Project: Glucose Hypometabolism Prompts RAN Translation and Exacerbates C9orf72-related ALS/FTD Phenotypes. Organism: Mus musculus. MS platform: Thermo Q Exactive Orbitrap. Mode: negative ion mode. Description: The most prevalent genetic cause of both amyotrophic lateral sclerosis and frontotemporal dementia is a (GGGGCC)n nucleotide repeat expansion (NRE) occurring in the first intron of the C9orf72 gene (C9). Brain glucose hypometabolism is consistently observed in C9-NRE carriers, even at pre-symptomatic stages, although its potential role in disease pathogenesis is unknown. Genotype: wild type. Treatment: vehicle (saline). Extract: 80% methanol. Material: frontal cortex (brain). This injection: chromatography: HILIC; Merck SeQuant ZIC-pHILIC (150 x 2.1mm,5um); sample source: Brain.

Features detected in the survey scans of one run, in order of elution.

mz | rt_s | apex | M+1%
633.123 | 652 | 2.0e5 | 28
249.055 | 652 | 1.6e5 | -
299.024 | 652 | 1.5e5 | -
136.863 | 652 | 1.2e5 | -
428.058 | 652 | 8.5e4 | -
197.808 | 652 | 7.6e4 | -
387.077 | 652 | 7.0e4 | -
118.969 | 652 | 6.3e4 | -
228.064 | 652 | 6.1e4 | -
298.028 | 652 | 3.8e4 | -
134.025 | 652 | 3.5e4 | -
92.975 | 652 | 3.1e4 | -
215.056 | 652 | 3.0e4 | -
284.267 | 652 | 2.4e4 | -
383.046 | 653 | 2.8e5 | 14
401.057 | 653 | 1.8e5 | 21
245.077 | 653 | 6.8e4 | -
264.054 | 653 | 4.5e4 | -
257.175 | 653 | 4.2e4 | -
171.077 | 653 | 3.4e4 | -
346.014 | 653 | 3.3e4 | -
469.126 | 653 | 3.1e4 | -
139.051 | 653 | 3.0e4 | -
321.046 | 653 | 2.5e4 | -
230.066 | 655 | 1.5e5 | -
154.027 | 655 | 1.1e5 | -
230.114 | 655 | 9.2e4 | -
377.001 | 655 | 7.1e4 | -
836.205 | 655 | 6.4e4 | -
72.574 | 655 | 5.6e4 | -
185.082 | 655 | 4.1e4 | -
96.966 | 655 | 3.6e4 | -
72.573 | 655 | 3.0e4 | -
189.077 | 655 | 2.9e4 | -
217.083 | 655 | 2.9e4 | -
294.028 | 655 | 2.7e4 | -
489.142 | 656 | 1.9e5 | 19
334.126 | 656 | 1.2e5 | -
283.264 | 656 | 1.1e5 | -
675.121 | 656 | 7.6e4 | -
593.143 | 657 | 2.6e5 | 23
170.833 | 657 | 2.1e5 | -
168.836 | 657 | 1.5e5 | -
172.830 | 657 | 1.2e5 | -
254.882 | 657 | 1.1e5 | -
89.046 | 657 | 3.9e4 | -
273.092 | 657 | 3.2e4 | -
113.061 | 657 | 3.2e4 | -
109.029 | 657 | 2.9e4 | -
179.045 | 657 | 2.9e4 | -
158.910 | 657 | 2.9e4 | -
404.053 | 657 | 2.9e4 | -
139.040 | 657 | 2.8e4 | -
142.014 | 657 | 2.5e4 | -
306.220 | 658 | 1.7e5 | -
516.113 | 658 | 5.7e4 | -
174.829 | 658 | 5.0e4 | -
166.054 | 658 | 4.9e4 | -
364.035 | 658 | 4.9e4 | -
960.222 | 658 | 3.5e4 | -
119.030 | 658 | 3.1e4 | -
181.062 | 658 | 2.6e4 | -
256.236 | 658 | 2.5e4 | -
163.015 | 658 | 2.4e4 | -
168.066 | 658 | 2.4e4 | -
498.103 | 659 | 2.2e5 | 22
431.090 | 659 | 1.5e5 | -
288.065 | 659 | 1.4e5 | -
419.135 | 659 | 6.9e4 | -
236.077 | 659 | 4.6e4 | -
268.930 | 659 | 4.3e4 | -
305.345 | 659 | 3.9e4 | -
177.035 | 659 | 3.8e4 | -
203.056 | 659 | 3.3e4 | -
306.814 | 659 | 3.2e4 | -
389.996 | 659 | 3.2e4 | -
133.052 | 659 | 2.8e4 | -
185.057 | 659 | 2.7e4 | -
239.139 | 659 | 2.4e4 | -
398.002 | 659 | 2.3e4 | -
635.142 | 661 | 2.9e5 | 26
272.089 | 661 | 2.8e5 | -
254.933 | 661 | 2.0e5 | -
76.521 | 661 | 1.8e5 | -
80.917 | 661 | 1.7e5 | -
496.087 | 661 | 1.6e5 | -
269.961 | 661 | 1.5e5 | -
271.959 | 661 | 1.2e5 | -
252.884 | 661 | 8.9e4 | -
796.226 | 661 | 8.2e4 | 33
143.046 | 661 | 4.8e4 | -
215.993 | 661 | 4.1e4 | -
982.204 | 661 | 3.8e4 | -
347.025 | 661 | 3.6e4 | -
150.056 | 661 | 3.2e4 | -
171.020 | 661 | 3.0e4 | -
78.919 | 662 | 1.5e5 | -
74.025 | 662 | 1.3e5 | -
116.934 | 662 | 7.0e4 | -
920.243 | 662 | 6.3e4 | -
333.049 | 662 | 5.2e4 | -
367.989 | 662 | 4.6e4 | -
254.078 | 662 | 4.5e4 | -
178.815 | 662 | 4.3e4 | -
175.061 | 662 | 4.1e4 | -
250.145 | 662 | 3.0e4 | -
176.817 | 662 | 2.9e4 | -
126.056 | 662 | 2.4e4 | -
178.051 | 662 | 2.1e4 | -
99.006 | 663 | 1.9e5 | -
324.093 | 663 | 1.1e5 | -
125.900 | 663 | 8.8e4 | -
142.917 | 663 | 7.7e4 | -
140.919 | 663 | 7.5e4 | -
232.979 | 663 | 7.0e4 | -
143.071 | 663 | 6.5e4 | -
87.020 | 663 | 3.1e4 | -
137.003 | 663 | 2.8e4 | -
240.969 | 663 | 2.6e4 | -
252.935 | 664 | 2.0e5 | -
159.066 | 664 | 7.0e4 | -
503.161 | 664 | 4.6e4 | -
657.124 | 664 | 4.1e4 | -
112.015 | 664 | 3.9e4 | -
89.002 | 664 | 3.7e4 | -
167.035 | 664 | 2.7e4 | -
356.059 | 664 | 2.6e4 | -
126.031 | 665 | 2.4e5 | -
481.100 | 665 | 1.8e5 | -
211.001 | 665 | 1.7e5 | -
143.108 | 665 | 1.1e5 | -
236.004 | 665 | 7.2e4 | -
193.014 | 665 | 6.3e4 | -
127.003 | 665 | 6.1e4 | -
212.998 | 665 | 5.9e4 | -
280.103 | 665 | 5.9e4 | -
173.045 | 665 | 5.7e4 | -
299.038 | 665 | 5.3e4 | -
149.024 | 665 | 3.9e4 | -
356.975 | 667 | 2.7e5 | -
122.025 | 667 | 1.7e5 | -
497.092 | 667 | 7.6e4 | -
379.068 | 667 | 6.8e4 | -
355.979 | 667 | 6.1e4 | -
371.082 | 667 | 5.6e4 | -
131.090 | 667 | 5.6e4 | -
490.094 | 667 | 4.8e4 | -
475.111 | 668 | 1.4e5 | -
278.002 | 668 | 1.1e5 | -
320.062 | 669 | 3.1e5 | -
278.998 | 669 | 3.0e5 | -
493.108 | 669 | 1.1e5 | -
374.053 | 669 | 1.0e5 | -
337.062 | 669 | 9.2e4 | -
357.133 | 669 | 3.6e4 | -
337.089 | 669 | 3.1e4 | -
293.099 | 670 | 2.1e5 | -
329.111 | 670 | 1.5e5 | -
125.900 | 670 | 1.2e5 | -
128.040 | 670 | 1.1e5 | -
331.055 | 670 | 1.0e5 | -
334.071 | 670 | 6.0e4 | -
115.076 | 670 | 4.7e4 | -
234.991 | 671 | 3.2e5 | -
330.063 | 671 | 2.4e5 | -
436.023 | 671 | 2.2e5 | -
504.090 | 671 | 2.1e5 | -
201.021 | 671 | 1.2e5 | -
357.027 | 671 | 8.1e4 | -
329.067 | 671 | 6.8e4 | -
650.215 | 671 | 6.5e4 | -
514.997 | 671 | 4.7e4 | -
374.041 | 672 | 3.0e5 | -
71.014 | 672 | 2.4e5 | -
145.804 | 672 | 1.3e5 | -
100.040 | 672 | 1.1e5 | -
117.075 | 672 | 3.0e4 | -
86.000 | 672 | 3.0e4 | -
123.902 | 674 | 2.7e5 | -
634.152 | 674 | 1.8e5 | -
522.087 | 674 | 1.6e5 | -
174.708 | 674 | 1.4e5 | -
127.003 | 674 | 1.3e5 | -
126.019 | 674 | 1.1e5 | -
196.028 | 674 | 9.0e4 | -
346.035 | 674 | 8.3e4 | -
141.030 | 674 | 6.0e4 | -
250.057 | 674 | 3.4e4 | -
89.762 | 674 | 3.1e4 | -
113.024 | 675 | 2.9e5 | -
238.020 | 675 | 1.8e5 | -
330.979 | 675 | 1.8e5 | -
389.012 | 675 | 8.9e4 | -
153.019 | 675 | 7.9e4 | -
128.074 | 675 | 5.6e4 | -
101.061 | 675 | 4.9e4 | -
505.093 | 675 | 2.8e4 | -
128.046 | 675 | 2.2e4 | -
85.029 | 676 | 1.9e5 | -
366.040 | 676 | 1.3e5 | -
